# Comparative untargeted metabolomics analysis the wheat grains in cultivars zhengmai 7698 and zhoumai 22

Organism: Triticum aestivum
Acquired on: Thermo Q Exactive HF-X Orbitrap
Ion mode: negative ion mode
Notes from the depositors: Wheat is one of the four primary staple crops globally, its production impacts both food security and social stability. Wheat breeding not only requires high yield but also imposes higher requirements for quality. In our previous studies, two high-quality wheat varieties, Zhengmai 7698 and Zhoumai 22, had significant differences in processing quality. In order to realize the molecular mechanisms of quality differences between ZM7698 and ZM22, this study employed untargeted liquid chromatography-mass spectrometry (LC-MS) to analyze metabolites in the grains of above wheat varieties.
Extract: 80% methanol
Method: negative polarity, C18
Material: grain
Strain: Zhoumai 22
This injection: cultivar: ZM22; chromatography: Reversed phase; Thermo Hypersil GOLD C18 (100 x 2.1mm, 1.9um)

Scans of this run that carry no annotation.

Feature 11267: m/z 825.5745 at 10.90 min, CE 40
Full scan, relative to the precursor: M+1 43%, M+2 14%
>25% | 279.2329 281.2520 300.9820
<25% | 89.0346 281.2856 711.0904 770.6642 821.1743

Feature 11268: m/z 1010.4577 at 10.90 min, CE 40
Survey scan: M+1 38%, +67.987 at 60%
>25% | 152.9952 192.9496 279.2350 279.2693 300.9706 301.0146 710.2855 738.5152
<25% | 320.6635 366.1556

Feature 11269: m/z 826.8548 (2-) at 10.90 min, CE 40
>25% | 213.7791 279.2326 280.2360 281.2488 766.5361
<25% | 213.8051 278.3546 279.2003 282.2519 301.0073 339.0605 546.4464 646.6157 1444.0647

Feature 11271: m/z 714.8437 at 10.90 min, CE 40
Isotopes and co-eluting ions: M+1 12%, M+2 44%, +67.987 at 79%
>25% | 255.2322 300.9875 710.7988
<25% | 78.9585 104.0320 130.9234 159.1994 246.8229 387.0378 576.1022 615.1368 698.7784

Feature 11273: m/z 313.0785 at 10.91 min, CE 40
>25% | 91.0208 300.9778
<25% | 74.9900 93.0004 176.9596 183.1390 190.8939 226.9395 252.9904 264.9911 267.2706 272.9984

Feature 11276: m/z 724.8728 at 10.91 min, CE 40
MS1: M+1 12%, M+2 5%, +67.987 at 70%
>25% | 112.9844 248.9612 300.9722 301.0154 316.9519 709.4711
<25% | 180.9749 384.9402 402.2584 475.9204 549.2036 559.8160

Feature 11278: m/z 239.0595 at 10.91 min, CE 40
>25% | 102.9556 223.0279
<25% | 74.9896 91.0211 112.9855 149.0102 222.9930 239.0623

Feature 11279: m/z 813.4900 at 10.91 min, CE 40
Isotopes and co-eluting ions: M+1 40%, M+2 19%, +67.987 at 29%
>25% | 255.2346 300.9896 710.5273
<25% | 60.0020 68.0749 169.0069 194.9572 207.0672 279.2357 386.7591 462.7929 474.3867 543.0234 745.4969

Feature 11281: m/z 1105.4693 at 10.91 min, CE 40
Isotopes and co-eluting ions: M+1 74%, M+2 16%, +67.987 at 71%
>25% | 300.9882 710.3148
<25% | 78.9585 93.1249 107.8829 123.8829 132.0306 150.1884 175.9719 297.7859 469.9236 481.2843 710.1915 787.2349 833.5272

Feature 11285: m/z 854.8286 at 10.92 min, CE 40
>25% | 135.0723 193.0675 300.9644 301.0184 723.5007 819.9449

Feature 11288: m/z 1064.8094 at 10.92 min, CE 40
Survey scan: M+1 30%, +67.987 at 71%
>25% | 213.9043 213.9309 300.9707
<25% | 205.1593 301.0118 304.0045 549.1407

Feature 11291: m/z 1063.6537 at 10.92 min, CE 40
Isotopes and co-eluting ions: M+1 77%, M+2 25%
>25% | 221.1203 300.9739 301.0179 712.5325 1063.6631
<25% | 83.0134 92.9145 205.1616 628.4234 868.3206 928.1241

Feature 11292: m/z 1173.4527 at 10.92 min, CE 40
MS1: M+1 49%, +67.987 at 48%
>25% | 300.9863 710.8438
<25% | 246.2432 327.8445 673.5910

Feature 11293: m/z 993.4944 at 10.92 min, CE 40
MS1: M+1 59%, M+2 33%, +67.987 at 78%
>25% | 300.9676 301.0120 712.9601
<25% | 77.9416 159.1122 810.3148 940.0182

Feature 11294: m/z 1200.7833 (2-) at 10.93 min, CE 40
>25% | 300.9838 710.2088
<25% | 234.1527 235.2608 323.1924 726.3845 956.5038 1326.9364

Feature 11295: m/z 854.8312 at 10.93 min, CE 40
>25% | 300.9651 301.0067 710.1528
<25% | 91.0058 95.9948

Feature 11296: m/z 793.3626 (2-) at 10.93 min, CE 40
>25% | 112.9845 221.6566 221.6788 221.7015 248.9598 300.9654 316.9473 384.9367 452.9236
<25% | 219.2983 301.0108 301.0284 323.7112 611.7662 710.0976 858.9218

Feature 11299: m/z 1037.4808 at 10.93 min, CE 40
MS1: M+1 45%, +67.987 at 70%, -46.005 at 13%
>25% | 301.0024 710.4211 833.5282
<25% | 208.0687 255.2370 393.8410 881.1990

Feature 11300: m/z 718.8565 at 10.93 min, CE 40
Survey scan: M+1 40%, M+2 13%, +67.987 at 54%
>25% | 300.9865
<25% | 78.9585 98.0929 118.9193 123.9465 255.2355 561.4224 710.4559 710.5692

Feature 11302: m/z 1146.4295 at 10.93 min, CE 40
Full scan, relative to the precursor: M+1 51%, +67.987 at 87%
>25% | 301.0020 710.8004
<25% | 203.1395 300.9612 880.4626 882.9055 1086.2753

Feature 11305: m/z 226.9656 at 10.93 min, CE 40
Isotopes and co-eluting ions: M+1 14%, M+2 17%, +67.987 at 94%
>25% | 130.9826 158.9777 216.2201
<25% | 70.9980 86.9936 92.8887 92.9952 96.8990 102.9885 114.9877 140.9957 142.9932 163.0001 166.9934 177.0004 178.9942 181.0736 187.0015 206.9895

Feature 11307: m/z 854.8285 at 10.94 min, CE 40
>25% | 300.9759 301.0410 470.9435
<25% | 158.9532 250.1881 454.6815 612.4647

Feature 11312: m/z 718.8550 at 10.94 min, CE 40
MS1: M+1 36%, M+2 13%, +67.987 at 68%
>25% | 300.9768 710.9673
<25% | 79.9120 265.8462 291.6825 563.2820

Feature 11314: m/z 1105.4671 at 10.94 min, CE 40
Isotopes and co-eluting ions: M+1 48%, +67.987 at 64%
>25% | 300.9949 833.5320
<25% | 93.1021 111.0644 162.9579 243.0065 537.5984 541.0001 542.2971 711.2010

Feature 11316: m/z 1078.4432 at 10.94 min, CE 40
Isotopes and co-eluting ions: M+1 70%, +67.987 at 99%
>25% | 300.9768 301.0187 711.0292 738.5131
<25% | 246.1788 295.0059

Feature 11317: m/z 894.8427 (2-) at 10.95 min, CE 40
>25% | 215.1373 300.9989
<25% | 130.9432 154.5492 190.4561 215.1630 217.1472 235.6258 270.8495 300.9630 495.5536 520.7478 857.7590

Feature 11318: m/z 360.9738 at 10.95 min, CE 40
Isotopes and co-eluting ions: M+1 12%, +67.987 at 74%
>25% | 89.0231 157.0110 215.1172 215.1561
<25% | 96.9596 112.9853 197.0020 221.1560 252.9943 293.1816 300.9883 341.0101

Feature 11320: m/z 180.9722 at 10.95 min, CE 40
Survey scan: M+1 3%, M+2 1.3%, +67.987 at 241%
>25% | 112.9844
<25% | 149.0088

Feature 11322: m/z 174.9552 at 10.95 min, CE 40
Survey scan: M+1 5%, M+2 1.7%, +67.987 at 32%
>25% | 118.9651 146.9601
<25% | 160.9760 174.9553

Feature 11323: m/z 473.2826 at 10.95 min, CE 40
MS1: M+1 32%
>25% | 473.2827
<25% | 112.9849 205.1599 300.9867 398.9340 457.2577

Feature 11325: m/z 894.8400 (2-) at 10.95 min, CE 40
>25% | 300.9890
<25% | 168.3935 177.6453 710.6779

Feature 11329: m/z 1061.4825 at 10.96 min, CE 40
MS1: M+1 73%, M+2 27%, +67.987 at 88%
>25% | 300.9960 710.8804
<25% | 106.1033 300.9358 301.0608 386.0514

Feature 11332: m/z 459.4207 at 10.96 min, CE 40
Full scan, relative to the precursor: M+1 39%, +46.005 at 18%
>25% | 459.4206
<25% | 51.0461 51.0491 81.0340 122.0375 300.9832 417.4104

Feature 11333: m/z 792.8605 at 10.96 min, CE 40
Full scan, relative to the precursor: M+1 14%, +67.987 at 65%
>25% | 112.9849 157.8343 281.9084 299.3418 300.9850 316.9502 488.3706 602.7754

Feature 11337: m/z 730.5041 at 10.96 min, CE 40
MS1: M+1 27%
>25% | 78.9584 152.9965 255.2372 271.2328 300.9727 301.0153 336.1989 710.2178 730.5123
<25% | 52.0495 75.9121 646.9780

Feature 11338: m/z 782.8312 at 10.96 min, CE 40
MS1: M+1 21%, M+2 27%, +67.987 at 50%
>25% | 300.9679 301.0098 711.4646 711.5997
<25% | 54.9154 94.9939 141.0738 148.9689 201.1300 508.6644

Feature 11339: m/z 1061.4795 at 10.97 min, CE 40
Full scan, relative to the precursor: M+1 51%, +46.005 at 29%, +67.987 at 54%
>25% | 300.9821 710.6233
<25% | 116.8854 240.2684 259.8106 279.2373 510.5387 710.5074 857.5323

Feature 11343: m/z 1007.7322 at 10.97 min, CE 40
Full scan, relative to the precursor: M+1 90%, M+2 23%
>25% | 255.2350 279.2328 301.0079 710.4724 1007.7324
<25% | 169.9857 272.1911 300.9670 458.3815 535.0588 783.0146

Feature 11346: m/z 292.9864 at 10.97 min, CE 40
>25% | 89.0232 96.9589 157.0111
<25% | 56.0164 112.9854 159.2058 221.1562 236.1077 252.9904 273.0012 292.9863

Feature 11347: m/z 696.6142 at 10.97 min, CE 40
>25% | 78.9579 152.9948 279.2330 280.2367 300.9671 301.0110 351.3644 415.2313 416.2297
<25% | 96.9691 137.8989 153.8325 153.9994 224.8390 253.2193 372.2792 397.3735 433.2443 434.2428 592.7953

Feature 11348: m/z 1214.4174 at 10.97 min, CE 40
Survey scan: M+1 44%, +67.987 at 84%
>25% | 300.9815
<25% | 150.1703 229.9572 288.1954 605.6824 710.6422

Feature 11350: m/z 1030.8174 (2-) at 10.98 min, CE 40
>25% | 214.6595 214.6856 300.9880
<25% | 149.3694 150.2198 298.4491 458.6299

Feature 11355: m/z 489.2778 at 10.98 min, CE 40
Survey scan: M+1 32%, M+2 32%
>25% | 283.1104
<25% | 148.9570 243.1395 267.0810 283.0765 284.9311 301.0014 489.2801

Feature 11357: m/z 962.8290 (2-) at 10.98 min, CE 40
>25% | 300.9953 712.2581
<25% | 133.5486 162.4048 244.1330 255.2336 255.9472 256.4252 270.7055 277.9327 279.2311 1311.4907 1456.7454

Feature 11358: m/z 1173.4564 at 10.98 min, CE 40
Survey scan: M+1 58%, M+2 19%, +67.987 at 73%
>25% | 164.0538 181.8411 200.9652 298.0334 300.9753 301.0085 463.4567 485.9356 492.3826 582.8124 612.1833 639.6201 657.0110 807.3277

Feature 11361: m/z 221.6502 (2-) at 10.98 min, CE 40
>25% | 62.5522 154.9935 200.9981 300.9968
<25% | 54.2135 59.0127 67.3977 73.9637 105.0422 112.9851 148.3938 177.3801 180.9920 206.0232 287.4668

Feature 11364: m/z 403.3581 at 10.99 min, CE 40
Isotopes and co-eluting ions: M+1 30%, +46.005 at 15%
>25% | 403.3581
<25% | 81.0335 115.9194 130.9430 198.9337 300.9985 359.3739 361.3474

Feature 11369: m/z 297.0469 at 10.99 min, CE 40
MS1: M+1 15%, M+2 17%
>25% | 149.0086 264.9841 297.0471
<25% | 64.0377 69.0220 92.9275 102.9562 132.9813 160.9779 201.9166 248.9966 256.9861 276.9940 281.0178

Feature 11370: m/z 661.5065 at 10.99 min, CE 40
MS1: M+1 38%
>25% | 300.9724 301.0116 403.3655 497.0103 548.0695

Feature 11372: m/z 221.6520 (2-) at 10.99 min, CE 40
>25% | 62.6180 154.9919 300.9754 301.0166
<25% | 62.6146 86.2891 103.8674 106.8520 180.9924 200.9980 326.1325 350.5985

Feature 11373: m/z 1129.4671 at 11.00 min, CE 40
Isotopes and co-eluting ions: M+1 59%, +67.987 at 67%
>25% | 167.0840 300.9555 301.0151 559.1701 711.9661 826.7780 830.3222
